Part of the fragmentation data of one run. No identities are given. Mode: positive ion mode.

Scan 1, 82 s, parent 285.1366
Mass	height
102.0817	1
104.8999	1
110.0738	12
121.0812	11
121.1097	1
121.1410	1
171.1105	5
213.1208	9
213.1509	3
225.1248	6
240.0900	2
257.0884	2
257.1440	13
257.1832	2
268.1130	4
268.9571	4
283.1547	1
285.1349	100

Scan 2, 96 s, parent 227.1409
Mass	height
114.0535	22
114.0911	93
124.1114	7
125.0709	32
125.0939	6
127.9078	3
128.1061	19
136.1142	47
143.0820	27
143.1056	4
153.1357	24
154.0376	18
154.0664	4
169.1559	5
170.0666	29
172.1555	19
172.1741	8
181.1392	11
199.1476	73
199.2162	2
199.8810	2
200.1469	7
210.1094	14
210.1292	16
225.1261	8
227.1410	100

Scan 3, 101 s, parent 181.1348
Mass	height
100.0764	5
107.0784	2
107.1350	2
121.0279	12
121.0879	5
138.0767	5
149.0229	25
149.0695	1
149.1030	2
163.1245	1
164.1304	13
181.1350	100

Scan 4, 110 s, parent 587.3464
Mass	height
100.0405	1
102.0918	2
152.0664	1
154.0870	1
165.1022	1
166.0876	2
169.0966	1
183.1136	1
187.1085	12
188.0902	1
188.1088	1
201.1245	14
202.1275	1
269.1151	1
283.1287	1
287.1240	1
301.1392	1
319.2366	1
352.1911	1
387.2262	20
387.3154	1
388.2285	3
401.2428	10
402.2499	1
405.2337	1
469.2295	1
587.3440	100

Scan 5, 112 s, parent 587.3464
Mass	height
102.0912	2
138.0885	1
154.0885	1
165.1021	1
166.0856	1
183.1153	1
185.1307	1
187.1097	12
188.1124	1
201.1253	11
202.1263	1
219.1346	1
220.1395	1
269.1097	1
283.1311	2
301.1433	2
320.2313	1
352.1875	1
387.2274	18
387.3016	1
388.2290	2
401.2413	9
402.2462	2
469.2249	1
487.2416	1
569.3367	1
570.3396	1
587.3450	100

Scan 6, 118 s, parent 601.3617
Mass	height
100.0392	1
102.0921	2
165.1029	1
166.0881	2
183.1130	2
184.0991	1
184.1138	1
201.1247	14
283.1287	3
301.1420	4
383.2316	1
401.2427	26
402.2462	3
601.3616	100

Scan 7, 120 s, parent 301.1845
Mass	height
100.0406	64
102.0912	100
102.1284	4
103.0561	11
103.0950	30
103.1359	3
110.0950	5
116.0337	2
120.0835	9
138.0924	16
138.1195	5
139.0207	2
140.1062	16
140.1265	4

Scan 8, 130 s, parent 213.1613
Mass	height
100.0679	16
114.0897	100
114.1513	4
130.0692	15
140.1407	13
147.0082	2

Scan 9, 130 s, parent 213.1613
Mass	height
103.6173	13
128.3804	6
130.0665	100
130.0974	14
139.5463	9
173.8401	8

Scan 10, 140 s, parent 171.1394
Mass	height
171.1307	100

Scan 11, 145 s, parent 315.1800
Mass	height
163.0735	100
164.0769	6
177.0869	25
207.1011	27
239.1254	37
239.1624	4
240.1277	11
297.2235	11

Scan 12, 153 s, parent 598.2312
Mass	height
129.0710	16
165.0547	9
179.0348	16
183.0841	13
184.0519	15
192.0443	24
193.0441	15
199.0403	15
199.0739	27
199.8601	10
200.0837	29
211.0757	28
226.9938	8
228.0771	48
288.0555	12
304.1082	6
305.1200	21
339.1052	12
360.0322	7
367.1221	16
378.1165	6
408.1876	14
419.1248	20
437.1307	7
495.2010	7
536.0746	8
536.7919	7
539.1898	100

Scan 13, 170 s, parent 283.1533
Mass	height
177.0894	100
177.1452	3
178.0923	7
207.0988	31
232.1068	9
251.0826	6
251.1048	3
253.1392	3
255.8414	2

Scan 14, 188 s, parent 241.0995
Mass	height
147.8801	1
151.9745	1
156.0727	2
165.0948	17
165.1496	1
165.1697	1
180.0699	6
182.1280	4
184.0612	9
187.1447	8
198.0822	31
198.1386	1
199.0849	5
200.1616	1
202.9156	2
221.9006	1
222.0044	2
223.0519	6
223.0898	11
226.0821	13
241.0998	100

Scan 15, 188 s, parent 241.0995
Mass	height
129.0563	29
129.0889	2
154.0463	2
155.0630	17
156.0683	100
156.1836	5
156.8257	3
157.0137	3
170.0900	8
180.0693	46
181.0718	14
182.0790	2
184.0614	7
198.0788	40
198.1679	5
208.0666	5
223.0790	8
223.1715	8
226.0770	4

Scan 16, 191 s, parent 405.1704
Mass	height
105.0666	67
109.1056	100
109.1298	16
109.1486	6
151.0710	57
151.0966	13
161.8681	7
219.2186	7
263.2523	14
263.2718	7
266.8951	10
299.8175	5
314.2919	7
322.6876	8

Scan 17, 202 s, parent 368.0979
Mass	height
129.9202	18
130.0490	100
130.8768	12
131.0536	23
159.0276	17
163.0256	18
163.0388	7
176.0639	38
176.0908	7
177.0679	72
178.0747	16
189.0658	14
191.0810	18
194.0957	30
194.1279	8
195.0269	17
205.0566	12
209.0407	8
211.0977	40
220.0305	46
221.0424	56
223.0427	37
234.0559	8
237.0301	21
260.0541	20
265.0538	26
304.6935	9
305.1674	7

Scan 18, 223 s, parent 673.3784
Mass	height
207.0991	14
253.1387	2
283.1528	21
283.2149	4
284.1592	7
329.2023	2
357.0690	2
359.2063	75
359.2931	3
360.2129	10
641.3445	2
673.3768	100

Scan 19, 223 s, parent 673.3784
Mass	height
177.0881	5
207.1000	32
253.1394	4
283.1526	100
284.1552	12
329.1946	8
359.2061	49
360.2047	4
673.3777	6

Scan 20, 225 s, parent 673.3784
Mass	height
172.9191	2
207.0985	17
281.6874	1
283.1551	48
283.2137	3
284.1636	2
286.9090	1
330.1951	1
357.1927	2
359.2040	59
359.2692	1
359.8476	2
360.2086	5
567.3257	2
668.2814	2
668.9741	1
669.4574	1
673.3750	100

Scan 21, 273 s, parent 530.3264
Mass	height
166.0874	21
240.1924	5
245.1278	6
263.1400	47
264.1464	8
291.1365	100
291.2062	3
291.2585	2
292.1362	14
339.2658	14
530.3239	22

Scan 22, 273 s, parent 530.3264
Mass	height
120.0780	6
166.0878	54
166.1421	2
240.1944	23
253.1451	9
263.0931	9
263.1409	100
263.3088	4
263.8392	2
264.1412	23
291.1328	59
291.2572	2
292.1424	5
292.1609	4
293.2634	8
294.2462	10
321.2577	2
339.2531	8
339.2723	3
413.1975	4
530.3222	4

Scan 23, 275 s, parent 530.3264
Mass	height
120.0842	4
166.0833	6
166.1679	2
222.1920	2
240.1941	11
263.1384	100
263.7043	2
264.1410	7
291.1343	57
291.2842	2
292.1226	5
321.2579	5
339.2601	7

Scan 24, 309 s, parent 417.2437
Mass	height
123.0771	3
133.0664	5
151.0792	34
152.0795	3
249.0543	100
249.1134	4
249.1402	4
250.0480	8
250.2568	2
417.2389	17

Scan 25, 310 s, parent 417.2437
Mass	height
105.0678	10
107.0832	13
109.0628	10
123.0790	6
133.0602	3
133.0997	13
151.0757	100
151.1094	9
151.1387	3
152.0747	7
152.0900	3
152.1718	2
180.0184	4
249.0544	64
250.0537	5

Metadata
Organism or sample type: Salinispora oceanensis
Acquired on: 6520 Quadrupole Time-of-Flight LC/MS
Time: day 7
Medium: A1 medium
Setting: isolation site: Madeira Islands
Strain: CNY_673
Extract: ethyl acetate
Data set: Salinispora chemotyping project
Keywords: salinispora
